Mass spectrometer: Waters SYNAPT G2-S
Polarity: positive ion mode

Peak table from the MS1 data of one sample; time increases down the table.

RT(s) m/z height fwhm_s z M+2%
310 310.2006 3.7e3 33 - -
310 414.3002 3.7e3 12 - -
310 315.1328 3.6e3 16 - -
310 457.0868 3.4e3 21 - -
310 314.1485 3.2e3 42 - -
310 205.0828 3.1e3 17 - -
310 703.3050 2.8e3 30 - -
310 568.2612 2.6e3 21 - -
310 341.2458 2.5e3 26 - -
310 297.2167 2.0e3 30 - -
310 243.1010 1.7e3 42 - -
310 664.4546 1.5e3 85 - -
314 120.0808 7.7e3 17 - -
314 666.3810 6.3e3 17 1 -
314 682.3761 2.7e3 25 - -
314 429.0868 2.6e3 169 1 -
314 308.1849 2.5e3 93 - -
314 680.3605 2.5e3 26 - -
314 613.3343 2.5e3 17 - -
314 683.3702 2.3e3 21 - -
314 252.1703 2.1e3 47 - -
314 671.3391 2.1e3 35 - -
314 597.3017 2.1e3 45 - -
314 551.4998 2.1e3 25 - -
314 100.0758 2.0e3 45 - -
314 503.1040 1.7e3 59 - -
314 271.2033 1.5e3 55 - -
314 413.3021 1.4e3 64 - -
314 121.1015 1.0e3 64 - -
319 688.3401 6.4e3 21 - -
319 683.2532 4.4e3 14 - -
319 330.2251 3.0e3 33 - -
319 524.2967 3.0e3 17 - -
319 209.1723 1.6e3 156 - -
319 368.4244 1.3e3 109 - -
319 342.0171 1.2e3 152 - -
319 387.2882 1.1e3 30 - -
319 406.3771 1.1e3 47 - -
319 129.0694 9.6e2 59 - -
319 696.4353 8.0e2 34 - -
